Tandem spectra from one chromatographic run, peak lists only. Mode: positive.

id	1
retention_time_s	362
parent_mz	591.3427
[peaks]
95.0860 [34]; 123.0421 [119]; 123.0811 [32]; 123.1188 [27];
137.0574 [59]; 146.0242 [943]; 147.0275 [92]; 147.1180 [34];
177.0660 [999]; 178.0691 [116]; 181.0837 [82]; 195.1006 [54];
197.0791 [61]; 209.0802 [53]; 211.0942 [59]; 223.0953 [32];
224.0712 [94]; 237.1087 [48]; 239.0911 [31]; 251.1268 [33];
252.0662 [341]; 253.0696 [68]; 255.1190 [114]; 267.1192 [29];
280.0622 [731]; 281.0655 [113]; 283.1125 [35]; 295.1174 [33];
311.1065 [42]; 311.1513 [37]; 329.1601 [31]; 411.3615 [32];
501.2899 [33]; 575.5184 [61]; 589.2851 [34]; 589.4277 [104]
END

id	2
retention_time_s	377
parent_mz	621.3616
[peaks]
137.0569 [8]; 163.0776 [8]; 181.0854 [12]; 193.0842 [10];
195.1012 [9]; 197.0800 [7]; 209.0800 [13]; 237.1101 [9];
255.1194 [9]; 267.1221 [12]; 279.1197 [7]; 309.1316 [8];
323.1497 [8]; 331.9570 [15]; 341.1596 [10]; 351.1806 [8];
393.9670 [13]; 413.9804 [10]; 415.9751 [11]; 455.9901 [15];
475.9894 [19]; 477.9883 [26]; 519.2938 [37]; 520.2991 [11];
521.3074 [78]; 522.3096 [15]; 540.0057 [89]; 541.0001 [11];
558.0186 [25]; 565.2999 [30]; 566.3043 [8]; 618.3640 [8];
618.4505 [8]; 619.3759 [11]; 619.4479 [15]; 621.3611 [999]
END

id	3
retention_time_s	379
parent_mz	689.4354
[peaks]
123.0425 [526]; 123.0823 [167]; 137.0585 [319]; 165.0545 [168];
179.1039 [131]; 181.0862 [139]; 183.0649 [207]; 195.0978 [174];
197.0799 [341]; 209.0791 [343]; 211.0916 [122]; 221.1125 [126];
223.0920 [134]; 237.1072 [138]; 251.1245 [150]; 253.1059 [159];
255.1220 [437]; 267.1199 [203]; 271.1197 [165]; 283.1195 [227];
297.1318 [115]; 311.1489 [112]; 329.1604 [265]; 341.1614 [142];
353.1704 [272]; 353.2314 [180]; 355.1770 [147]; 357.1568 [143];
369.1926 [136]; 381.1885 [166]; 383.1674 [126]; 385.1827 [182];
387.2000 [113]; 687.3444 [157]; 687.4756 [318]; 689.4360 [999]
END

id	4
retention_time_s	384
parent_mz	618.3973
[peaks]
123.0431 [28]; 132.1030 [9]; 137.0596 [16]; 159.0805 [11];
164.0777 [10]; 179.0651 [9]; 179.1052 [11]; 181.0848 [11];
193.0821 [10]; 195.1003 [17]; 197.0799 [13]; 209.0802 [20];
237.1089 [17]; 253.1446 [11]; 255.1215 [22]; 279.1223 [9];
281.1411 [9]; 295.1218 [10]; 313.1671 [17]; 329.1597 [30];
341.1577 [10]; 393.9691 [26]; 413.9751 [9]; 455.9905 [10];
477.9865 [27]; 488.2570 [16]; 540.0062 [50]; 558.0175 [24];
560.3201 [26]; 561.3010 [10]; 562.3364 [76]; 563.3359 [32];
615.4606 [32]; 616.3827 [225]; 616.4675 [16]; 618.3976 [999]
END

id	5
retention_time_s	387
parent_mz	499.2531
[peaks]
121.0629 [152]; 123.0429 [999]; 123.0805 [255]; 137.0582 [431];
139.0740 [220]; 163.0752 [219]; 164.0804 [217]; 179.0676 [339];
179.1075 [214]; 181.0853 [374]; 193.0834 [188]; 195.1010 [258];
197.0820 [541]; 207.1039 [167]; 209.0783 [217]; 221.1144 [211];
223.0950 [255]; 235.1308 [396]; 237.1108 [430]; 239.1242 [351];
249.1096 [173]; 251.1251 [352]; 252.1314 [175]; 253.1409 [340];
255.1222 [522]; 267.1231 [157]; 293.1377 [216]; 295.1531 [360];
309.1288 [171]; 309.1720 [193]; 311.1500 [176]; 325.1628 [163];
367.1747 [154]; 445.3666 [198]; 497.2713 [290]; 499.2525 [181]
END

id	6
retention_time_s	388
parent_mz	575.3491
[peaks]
123.0426 [58]; 146.0243 [999]; 147.0285 [86]; 177.0668 [880];
178.0702 [82]; 179.0670 [26]; 181.0814 [24]; 197.0782 [31];
208.0751 [82]; 209.0816 [25]; 211.0944 [27]; 236.0710 [275];
237.0762 [31]; 237.1101 [28]; 239.1216 [38]; 255.1196 [22];
264.0666 [289]; 265.0695 [47]; 329.1599 [32]; 573.2864 [21];
573.4084 [32]; 573.4502 [54]; 573.5378 [30]
END

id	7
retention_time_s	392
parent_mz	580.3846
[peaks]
109.1027 [64]; 123.0420 [142]; 137.0552 [58]; 163.0740 [66];
177.0888 [55]; 179.0678 [74]; 193.0808 [77]; 200.1065 [57];
202.1196 [55]; 209.0797 [174]; 228.1032 [62]; 235.1304 [56];
237.1122 [168]; 251.1301 [81]; 253.1387 [62]; 276.1950 [76];
295.1531 [133]; 302.1760 [189]; 303.1800 [81]; 304.1909 [61];
323.1474 [81]; 329.1641 [69]; 330.1700 [166]; 337.1653 [67];
348.1797 [144]; 362.2339 [147]; 376.2484 [137]; 378.2639 [55];
404.2444 [378]; 422.2571 [80]; 478.3202 [184]; 479.3216 [84];
506.3102 [68]; 524.3173 [77]; 577.4537 [55]; 580.3838 [999]
END

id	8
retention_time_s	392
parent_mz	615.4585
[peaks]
123.0426 [58]; 137.0575 [62]; 151.0757 [24]; 165.0526 [18];
179.0669 [20]; 181.0839 [64]; 191.0683 [19]; 193.0831 [19];
194.0870 [17]; 195.1002 [42]; 197.0784 [50]; 209.0772 [18];
211.0927 [27]; 223.0962 [24]; 237.1096 [33]; 251.0901 [19];
251.1245 [18]; 253.1029 [20]; 253.1399 [23]; 255.1203 [41];
291.1625 [16]; 295.1546 [49]; 309.1700 [28]; 311.1474 [18];
313.1618 [56]; 319.2245 [42]; 325.1663 [29]; 329.1570 [52];
335.2205 [114]; 336.2250 [30]; 337.2361 [326]; 338.2400 [75];
341.1546 [33]; 557.4270 [20]; 613.4448 [116]; 615.4589 [999]
END

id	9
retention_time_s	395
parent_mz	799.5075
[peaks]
91.0405 [23]; 123.0417 [41]; 151.0740 [32]; 181.0836 [34];
193.0846 [15]; 195.0984 [17]; 197.0793 [19]; 209.0792 [32];
219.1225 [26]; 223.0974 [18]; 237.1121 [22]; 253.1424 [16];
255.1217 [40]; 267.1249 [14]; 279.1584 [89]; 280.1639 [18];
281.1357 [18]; 293.1342 [16]; 295.1522 [24]; 309.1697 [16];
311.1462 [17]; 313.1615 [15]; 325.1638 [16]; 360.2200 [15];
367.1696 [18]; 369.1917 [22]; 407.2417 [317]; 408.2432 [79];
409.2490 [20]; 441.2110 [16]; 488.3000 [238]; 489.3034 [86];
490.3073 [15]; 663.4070 [137]; 664.4102 [66]; 799.5081 [999]
END

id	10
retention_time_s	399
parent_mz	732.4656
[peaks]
123.0417 [6]; 602.3303 [9]; 674.3882 [19]; 675.3921 [9];
676.4035 [55]; 677.4069 [22]; 730.4498 [299]; 732.4654 [999]
END

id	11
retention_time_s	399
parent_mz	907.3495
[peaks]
123.0422 [49]; 137.0573 [32]; 165.0541 [17]; 181.0855 [34];
193.0851 [29]; 195.0984 [34]; 197.0792 [38]; 209.0788 [57];
211.0946 [15]; 235.1271 [15]; 237.1055 [17]; 251.1299 [18];
253.1005 [22]; 267.1228 [15]; 327.1382 [19]; 341.1637 [17];
369.1599 [15]; 369.1926 [22]; 385.1818 [20]; 397.1864 [16];
403.1984 [22]; 407.2415 [44]; 409.1830 [16]; 443.2440 [15];
471.2189 [19]; 477.2309 [17]; 489.2364 [18]; 517.2609 [19];
560.3836 [15]; 563.3613 [24]; 591.3892 [23]; 651.4030 [32];
652.4168 [17]; 904.5217 [15]; 905.6248 [19]; 907.3487 [999]
END

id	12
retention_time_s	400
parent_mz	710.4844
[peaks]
123.0421 [440]; 137.0572 [202]; 170.0837 [209]; 181.0848 [183];
195.1004 [247]; 197.0767 [188]; 209.0793 [260]; 223.0975 [217];
237.1112 [225]; 253.1066 [164]; 256.1341 [234]; 260.0905 [264];
284.1277 [999]; 286.1442 [196]; 302.1404 [582]; 304.1520 [172];
307.1516 [189]; 312.1232 [237]; 328.1215 [260]; 329.1564 [243];
330.1364 [550]; 346.1294 [193]; 348.1442 [315]; 353.1573 [183];
358.2028 [492]; 374.1263 [326]; 376.1377 [461]; 385.1850 [162];
386.1977 [637]; 387.2055 [159]; 393.1927 [178]; 404.2103 [218];
430.1884 [169]; 433.2567 [237]; 460.2676 [238]; 708.4504 [171]
END

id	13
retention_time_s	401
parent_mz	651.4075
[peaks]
109.1015 [47]; 123.0423 [150]; 135.1173 [46]; 137.0564 [57];
159.1177 [71]; 163.0743 [46]; 177.0908 [85]; 179.1068 [67];
181.0854 [106]; 193.0861 [70]; 195.1003 [97]; 205.0862 [83];
209.0814 [89]; 223.0927 [59]; 235.1315 [55]; 237.1120 [85];
251.1274 [57]; 253.1048 [48]; 253.1379 [52]; 255.1203 [95];
265.1087 [48]; 284.1497 [117]; 307.1513 [66]; 311.1469 [47];
323.1511 [51]; 351.1801 [66]; 381.1884 [67]; 396.2745 [73];
508.3964 [46]; 590.4056 [145]; 591.4147 [51]; 593.3311 [95];
595.3386 [97]; 648.4344 [145]; 649.3917 [999]; 651.4081 [952]
END

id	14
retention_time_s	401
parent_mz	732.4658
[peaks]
123.0416 [58]; 137.0580 [39]; 138.0659 [16]; 181.0843 [33];
183.0606 [15]; 193.0841 [28]; 195.1001 [28]; 197.0779 [39];
209.0768 [32]; 211.0918 [19]; 223.0932 [20]; 237.1098 [32];
251.1280 [16]; 253.1025 [23]; 255.1211 [45]; 269.1382 [22];
279.1577 [19]; 281.1338 [15]; 295.1506 [23]; 329.1572 [31];
341.1565 [18]; 351.1786 [17]; 369.1873 [28]; 377.1913 [16];
385.1811 [27]; 387.1970 [17]; 407.2325 [17]; 413.1812 [16];
477.3188 [19]; 672.4462 [25]; 674.3776 [21]; 676.4006 [62];
677.4105 [33]; 729.5284 [22]; 730.4507 [217]; 732.4658 [999]
END

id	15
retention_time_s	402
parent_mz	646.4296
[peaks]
121.0618 [36]; 123.0415 [67]; 137.0568 [69]; 179.1042 [49];
181.0829 [56]; 183.0649 [50]; 193.0845 [46]; 195.1000 [69];
197.0794 [90]; 209.0806 [36]; 211.0939 [31]; 216.1387 [40];
223.0946 [52]; 234.1482 [35]; 244.1328 [61]; 255.1191 [57];
262.1405 [34]; 280.1549 [123]; 295.1552 [36]; 298.1669 [44];
329.1586 [115]; 341.1582 [46]; 414.2660 [39]; 474.2824 [112];
526.3840 [50]; 534.3039 [62]; 535.3040 [47]; 586.4084 [253];
587.4114 [119]; 590.4044 [81]; 593.3222 [40]; 643.4526 [38];
643.4905 [52]; 644.4125 [88]; 644.4810 [40]; 646.4286 [999]
END

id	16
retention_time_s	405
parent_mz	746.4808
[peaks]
123.0423 [41]; 137.0583 [25]; 163.0741 [15]; 181.0857 [17];
183.0653 [14]; 195.1003 [21]; 197.0818 [19]; 209.0794 [15];
223.0938 [26]; 237.1101 [15]; 251.1247 [14]; 255.1219 [31];
267.1221 [16]; 269.1394 [16]; 295.1188 [16]; 295.1553 [17];
311.1487 [13]; 313.1657 [14]; 318.1715 [17]; 325.1650 [14];
329.1587 [16]; 369.1950 [13]; 385.1821 [18]; 387.2019 [14];
441.2067 [15]; 663.4113 [14]; 663.4987 [15]; 684.4435 [27];
685.4706 [40]; 686.4814 [20]; 688.3968 [18]; 690.4214 [46];
691.4216 [17]; 743.4625 [13]; 744.4646 [601]; 746.4813 [999]
END

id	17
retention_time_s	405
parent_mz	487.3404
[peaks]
111.0448 [145]; 111.0794 [174]; 123.0430 [575]; 123.0794 [150];
131.0697 [108]; 132.1021 [219]; 137.0571 [212]; 139.0771 [311];
155.0676 [155]; 177.0936 [123]; 179.0707 [108]; 181.0845 [332];
183.0639 [133]; 193.0860 [146]; 193.1179 [122]; 195.1008 [311];
205.0836 [999]; 209.0765 [339]; 210.0830 [126]; 221.1189 [117];
223.0970 [123]; 232.1701 [106]; 235.1357 [161]; 237.1091 [160];
239.1289 [107]; 255.1175 [282]; 267.1226 [248]; 281.1354 [107];
283.1168 [133]; 295.1532 [115]; 305.2446 [220]; 325.1588 [113];
355.1396 [104]; 431.3501 [149]; 447.2915 [240]; 448.2904 [110]
END

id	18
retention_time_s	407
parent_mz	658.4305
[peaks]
123.0427 [51]; 137.0581 [79]; 181.0831 [33]; 195.0997 [36];
197.0786 [68]; 209.0798 [43]; 215.0728 [61]; 223.0933 [46];
228.1371 [45]; 246.1510 [128]; 253.1053 [32]; 255.1198 [36];
256.1322 [33]; 274.1442 [111]; 279.1577 [93]; 289.1443 [121];
292.1556 [207]; 293.1571 [45]; 295.1483 [31]; 310.1651 [74];
317.1378 [112]; 329.1571 [50]; 341.1566 [34]; 363.2232 [35];
374.1583 [34]; 385.1820 [35]; 391.2158 [73]; 426.2614 [49];
486.2820 [127]; 538.3868 [50]; 546.3051 [101]; 547.3115 [32];
598.4087 [187]; 599.4100 [78]; 607.3433 [120]; 658.4285 [999]
END

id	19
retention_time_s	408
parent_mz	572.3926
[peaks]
123.0418 [30]; 137.0583 [19]; 146.0238 [10]; 174.1275 [16];
175.1111 [27]; 177.0655 [12]; 181.0845 [23]; 193.0855 [11];
195.0995 [12]; 197.0809 [10]; 202.1239 [109]; 203.1248 [13];
209.0796 [13]; 211.0940 [11]; 220.1339 [45]; 221.1197 [15];
230.1188 [31]; 237.1102 [13]; 248.1287 [173]; 249.1332 [30];
255.1221 [18]; 266.1396 [144]; 267.1425 [26]; 288.1213 [29];
295.1526 [16]; 313.1625 [10]; 317.1734 [24]; 329.1551 [16];
348.1443 [50]; 400.2467 [160]; 401.2483 [29]; 460.2678 [193];
461.2710 [51]; 512.3726 [166]; 513.3735 [59]; 572.3937 [999]
END

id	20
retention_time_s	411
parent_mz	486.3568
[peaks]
121.0607 [65]; 123.0415 [216]; 123.0794 [98]; 125.0209 [92];
132.1034 [126]; 137.0586 [163]; 137.0969 [76]; 179.0693 [138];
181.0844 [208]; 182.0879 [63]; 183.0679 [101]; 193.0831 [72];
195.0992 [115]; 197.0797 [107]; 205.1199 [122]; 209.0808 [461];
223.0957 [165]; 235.1276 [117]; 237.1105 [75]; 239.0891 [69];
251.1234 [68]; 253.1062 [74]; 255.1221 [166]; 267.1248 [87];
283.1152 [72]; 293.1703 [73]; 295.1212 [72]; 295.1491 [108];
325.1618 [75]; 353.1909 [135]; 374.2325 [475]; 375.2357 [82];
440.3940 [83]; 483.2877 [87]; 484.3786 [73]; 486.3582 [999]
END

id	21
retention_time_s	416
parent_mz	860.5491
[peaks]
804.4877 [25]; 805.4886 [11]; 858.5331 [71]; 860.5490 [999]
END

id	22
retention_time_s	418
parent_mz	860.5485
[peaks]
123.0419 [6]; 137.0581 [7]; 181.0835 [7]; 802.4771 [11];
804.4855 [29]; 805.4852 [14]; 858.5343 [258]; 860.5483 [999]
END

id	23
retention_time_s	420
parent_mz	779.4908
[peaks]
123.0416 [15]; 137.0589 [8]; 139.0744 [8]; 181.0850 [12];
197.0792 [8]; 209.0824 [8]; 221.1158 [7]; 223.0943 [9];
251.1277 [8]; 255.1199 [13]; 277.1131 [12]; 295.1176 [19];
351.1832 [10]; 403.1974 [8]; 721.4150 [22]; 722.4144 [13];
723.4262 [45]; 724.4152 [9]; 775.5195 [9]; 776.5108 [13];
777.4755 [371]; 779.4907 [999]
END

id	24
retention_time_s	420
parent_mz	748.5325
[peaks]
121.0634 [14]; 123.0431 [31]; 124.0497 [11]; 125.0216 [9];
137.0580 [28]; 165.0513 [10]; 181.0860 [16]; 193.0834 [14];
195.1001 [21]; 197.0783 [25]; 209.0783 [31]; 235.1357 [13];
251.0872 [9]; 253.1057 [10]; 255.1228 [26]; 269.1378 [13];
293.1718 [10]; 295.1496 [13]; 329.1539 [22]; 337.2742 [27];
339.1832 [15]; 349.2020 [10]; 357.1551 [10]; 367.1700 [10];
385.1806 [32]; 387.1996 [20]; 403.1979 [12]; 415.1900 [20];
443.2293 [22]; 447.2557 [9]; 496.3237 [11]; 745.4113 [14];
745.5069 [11]; 746.3975 [12]; 746.5345 [10]; 748.5327 [999]
END

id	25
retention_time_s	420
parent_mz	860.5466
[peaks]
123.0432 [21]; 137.0565 [22]; 151.0729 [14]; 163.1122 [18];
181.0848 [25]; 193.0847 [13]; 195.0992 [14]; 197.0798 [16];
209.0808 [21]; 237.1096 [15]; 253.1088 [14]; 255.1207 [24];
267.1215 [18]; 269.1361 [16]; 295.1572 [20]; 323.1487 [12];
365.2021 [18]; 387.1994 [15]; 415.1784 [172]; 416.1758 [25];
443.2271 [14]; 459.2211 [12]; 471.2364 [120]; 472.2417 [42];
527.3018 [132]; 528.3047 [52]; 563.2305 [20]; 564.2354 [13];
581.2369 [25]; 619.2947 [17]; 731.4159 [26]; 800.5213 [17];
804.4888 [21]; 805.4970 [17]; 858.5287 [137]; 860.5468 [999]
END

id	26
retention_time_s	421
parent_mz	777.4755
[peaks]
123.0427 [15]; 137.0571 [20]; 179.0698 [11]; 181.0827 [14];
195.1008 [15]; 197.0774 [18]; 209.0791 [17]; 235.1297 [10];
253.1412 [9]; 255.1216 [19]; 267.1237 [11]; 271.1150 [11];
277.1062 [16]; 279.1206 [9]; 279.1566 [20]; 295.1223 [18];
311.1465 [10]; 329.1615 [17]; 334.1663 [18]; 351.1783 [9];
357.1539 [9]; 397.1830 [10]; 405.2234 [9]; 407.2361 [10];
471.2305 [9]; 649.3512 [13]; 703.4013 [8]; 714.4916 [27];
715.4988 [15]; 721.4132 [65]; 722.4173 [23]; 723.4241 [38];
724.4300 [23]; 774.5110 [138]; 775.5154 [94]; 777.4753 [999]
END

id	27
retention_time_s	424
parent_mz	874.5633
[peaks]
123.0423 [33]; 137.0574 [34]; 181.0848 [27]; 209.0789 [35];
237.1088 [21]; 813.5618 [31]; 816.4929 [27]; 818.4962 [22];
872.5493 [988]; 874.5638 [999]
END

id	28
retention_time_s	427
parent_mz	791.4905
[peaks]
123.0412 [6]; 137.0587 [5]; 661.3494 [7]; 679.3644 [5];
735.4287 [43]; 736.4330 [20]; 788.5232 [13]; 789.5231 [5];
791.4905 [999]
END

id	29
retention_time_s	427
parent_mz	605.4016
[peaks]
123.0414 [61]; 137.0590 [45]; 161.0599 [43]; 179.0709 [86];
181.0838 [64]; 189.0533 [35]; 193.0870 [24]; 195.1004 [25];
197.0802 [61]; 207.0655 [132]; 209.0783 [40]; 211.0941 [25];
225.0764 [452]; 226.0808 [57]; 237.1076 [24]; 251.1266 [21];
255.1210 [23]; 267.1241 [23]; 281.1403 [40]; 283.1154 [24];
321.1282 [30]; 325.1626 [26]; 329.1556 [48]; 378.1863 [22];
433.2577 [138]; 434.2583 [41]; 490.3102 [68]; 491.3167 [21];
493.2768 [106]; 494.2792 [40]; 545.3805 [239]; 546.3840 [105];
547.3875 [29]; 602.4388 [234]; 603.4435 [221]; 605.4028 [999]
END

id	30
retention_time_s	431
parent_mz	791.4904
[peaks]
123.0418 [19]; 137.0574 [14]; 138.0635 [10]; 139.0723 [7];
181.0845 [15]; 193.0850 [6]; 195.1007 [7]; 197.0790 [16];
209.0782 [14]; 223.0938 [13]; 237.1122 [10]; 255.1173 [13];
267.1202 [11]; 279.1553 [10]; 283.1163 [8]; 311.1477 [7];
325.1622 [6]; 329.1580 [8]; 351.1744 [6]; 369.1886 [10];
387.1975 [10]; 403.1964 [8]; 415.1905 [9]; 416.1923 [7];
427.2329 [8]; 445.2409 [6]; 519.3661 [8]; 661.3557 [14];
679.3647 [7]; 728.5240 [7]; 735.4280 [49]; 736.4379 [23];
787.5435 [6]; 788.5443 [32]; 789.5467 [23]; 791.4910 [999]
END

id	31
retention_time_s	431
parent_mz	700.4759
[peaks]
123.0419 [61]; 137.0579 [46]; 181.0845 [27]; 183.0648 [31];
195.1013 [32]; 197.0793 [36]; 209.0782 [51]; 223.0981 [30];
237.1127 [37]; 239.0930 [18]; 251.1244 [20]; 253.1044 [26];
255.1227 [42]; 256.1319 [40]; 267.1206 [29]; 274.1445 [58];
292.1544 [29]; 295.1523 [25]; 302.1391 [28]; 311.1487 [22];
320.1516 [156]; 321.1551 [39]; 325.1646 [20]; 329.1568 [40];
337.1595 [20]; 341.1580 [42]; 381.1894 [20]; 385.1853 [24];
387.1986 [21]; 397.1833 [30]; 528.3318 [84]; 588.3481 [86];
589.3555 [25]; 640.4549 [154]; 641.4572 [74]; 700.4756 [999]
END

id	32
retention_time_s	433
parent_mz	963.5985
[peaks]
121.0640 [8]; 123.0403 [14]; 137.0612 [7]; 139.0739 [7];
163.0741 [6]; 179.1042 [8]; 182.0881 [6]; 195.1020 [6];
197.0780 [7]; 209.0817 [12]; 237.1150 [7]; 255.1254 [10];
269.1335 [7]; 295.1515 [8]; 297.1296 [6]; 311.1467 [6];
319.2267 [10]; 337.2765 [8]; 365.1959 [8]; 369.1875 [11];
385.1832 [9]; 387.1984 [6]; 459.2140 [7]; 469.2059 [8];
473.2346 [9]; 515.2432 [6]; 621.4320 [14]; 647.4432 [11];
683.3609 [83]; 684.3636 [45]; 685.3722 [9]; 700.4838 [6];
801.5534 [10]; 960.6115 [9]; 961.4904 [8]; 963.5983 [999]
END

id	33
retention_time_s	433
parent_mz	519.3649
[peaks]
123.0415 [70]; 123.0813 [39]; 137.0581 [39]; 153.0536 [33];
163.0761 [35]; 179.0675 [28]; 181.0856 [70]; 183.0623 [58];
193.0800 [31]; 195.1004 [60]; 197.0779 [48]; 209.0798 [44];
219.1350 [36]; 223.0934 [38]; 235.1299 [35]; 237.1095 [67];
237.1469 [33]; 251.1257 [26]; 255.1213 [80]; 267.1249 [25];
277.1425 [29]; 283.1104 [30]; 293.1418 [26]; 295.1202 [30];
295.1503 [50]; 313.1587 [26]; 351.1726 [24]; 407.2425 [260];
408.2399 [42]; 459.3450 [24]; 459.4232 [30]; 516.4484 [59];
517.2754 [26]; 517.3707 [571]; 517.4553 [101]; 519.3670 [999]
END

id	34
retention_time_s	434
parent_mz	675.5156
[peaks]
121.0621 [117]; 123.0409 [413]; 137.0575 [263]; 159.1173 [186];
179.0715 [94]; 181.0839 [294]; 183.0634 [93]; 185.1330 [176];
193.0840 [172]; 195.1013 [200]; 197.0794 [346]; 209.0800 [193];
211.1458 [127]; 212.1528 [117]; 223.0954 [147]; 229.1591 [174];
230.1613 [134]; 237.1109 [180]; 249.1497 [94]; 253.1419 [150];
255.1195 [258]; 295.1520 [150]; 311.1476 [111]; 313.1604 [167];
323.1464 [134]; 325.1626 [110]; 329.1536 [259]; 339.2498 [94];
341.1589 [114]; 369.1916 [96]; 387.2010 [150]; 391.2450 [109];
401.1796 [105]; 673.3589 [128]; 673.5020 [999]; 675.5164 [912]
END

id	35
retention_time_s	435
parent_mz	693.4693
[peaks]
123.0426 [38]; 137.0597 [14]; 179.0663 [15]; 181.0835 [22];
197.0815 [14]; 209.0780 [35]; 211.0945 [14]; 223.0930 [21];
237.1131 [15]; 251.1242 [12]; 255.1215 [26]; 265.1049 [15];
277.1433 [13]; 283.1182 [14]; 293.1396 [13]; 295.1605 [21];
297.1323 [12]; 307.1514 [17]; 311.1616 [57]; 312.1650 [12];
329.1555 [29]; 341.1567 [14]; 377.1935 [14]; 381.1886 [11];
385.1859 [19]; 387.1985 [14]; 397.2346 [36]; 411.2096 [12];
413.2314 [131]; 414.2318 [26]; 591.3985 [212]; 592.4068 [92];
593.4118 [14]; 631.4666 [14]; 691.4622 [18]; 693.4680 [999]
END

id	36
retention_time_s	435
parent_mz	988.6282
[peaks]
123.0427 [7]; 181.0825 [8]; 193.0826 [6]; 195.0992 [8];
197.0762 [7]; 237.1112 [6]; 255.1176 [7]; 277.1402 [5];
309.1659 [5]; 329.1632 [5]; 443.2243 [5]; 656.4890 [6];
932.5673 [13]; 933.5706 [5]; 986.6140 [88]; 988.6304 [999]
END

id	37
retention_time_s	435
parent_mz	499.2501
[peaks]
121.0645 [274]; 122.0975 [150]; 123.0429 [999]; 137.0582 [395];
163.0728 [178]; 177.0907 [359]; 179.0697 [203]; 179.1039 [214];
181.0850 [788]; 183.0618 [271]; 193.0841 [391]; 195.0992 [453];
197.0779 [526]; 205.0783 [158]; 207.1006 [181]; 209.0806 [316];
221.1169 [172]; 223.0956 [388]; 225.0711 [152]; 235.1287 [203];
237.1107 [837]; 237.1418 [141]; 239.1243 [155]; 251.0879 [133];
251.1261 [318]; 253.1042 [292]; 255.1213 [375]; 267.1227 [285];
293.1352 [174]; 293.1709 [158]; 295.1517 [349]; 309.1669 [276];
311.1499 [163]; 369.1879 [267]; 497.2471 [137]; 499.2466 [225]
END

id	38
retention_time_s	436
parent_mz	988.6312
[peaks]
123.0430 [7]; 137.0583 [6]; 209.0765 [8]; 253.1078 [7];
295.1561 [7]; 357.1566 [7]; 383.2089 [6]; 655.4915 [12];
656.4889 [7]; 932.5735 [17]; 986.6140 [146]; 988.6309 [999]
END

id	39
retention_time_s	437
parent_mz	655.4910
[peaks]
122.0979 [11]; 123.0423 [36]; 137.0582 [28]; 179.1044 [12];
181.0838 [26]; 183.0638 [11]; 193.0830 [15]; 195.1014 [16];
197.0800 [20]; 207.0992 [12]; 209.0790 [30]; 223.0945 [31];
235.1337 [14]; 237.1090 [25]; 251.1273 [12]; 253.1046 [19];
255.1194 [19]; 265.1081 [17]; 295.1527 [19]; 297.1328 [11];
301.2169 [13]; 311.1482 [20]; 313.1632 [26]; 319.2238 [56];
320.2261 [11]; 325.1572 [11]; 329.1527 [12]; 337.2750 [23];
341.1573 [18]; 351.1769 [15]; 355.1749 [11]; 365.1600 [11];
369.1913 [16]; 375.2514 [39]; 397.1801 [11]; 655.4903 [999]
END

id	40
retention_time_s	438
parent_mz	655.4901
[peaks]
123.0423 [120]; 137.0582 [45]; 177.0876 [24]; 179.0679 [35];
181.0843 [80]; 193.0832 [24]; 195.0997 [63]; 197.0789 [38];
209.0779 [61]; 211.0940 [28]; 223.0945 [36]; 235.1344 [27];
237.1111 [55]; 251.1261 [28]; 253.1043 [28]; 255.1209 [68];
267.1195 [27]; 279.1217 [26]; 295.1532 [37]; 309.1673 [33];
311.1475 [50]; 313.1615 [57]; 319.2249 [61]; 325.1602 [38];
329.1552 [50]; 337.1675 [28]; 337.2774 [39]; 339.1399 [27];
339.2842 [32]; 341.1600 [41]; 367.1707 [30]; 375.2504 [84];
385.1792 [37]; 653.3507 [26]; 653.4843 [56]; 655.4914 [999]
END

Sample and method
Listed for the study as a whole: Acremonium antarcticum, Acremonium blochii, Acremonium furcatum, Acremonium persicinum
Mass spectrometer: impact HD
Study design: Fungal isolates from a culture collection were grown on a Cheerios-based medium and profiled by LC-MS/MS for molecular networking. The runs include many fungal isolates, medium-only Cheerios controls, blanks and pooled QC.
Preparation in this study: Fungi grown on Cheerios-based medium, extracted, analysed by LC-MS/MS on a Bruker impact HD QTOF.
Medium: Cheerios-based medium
Method: LC-MS/MS, Bruker impact HD
Dataset: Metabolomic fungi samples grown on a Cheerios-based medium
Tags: Metabolomic, fungi, Microbes, Cheerios
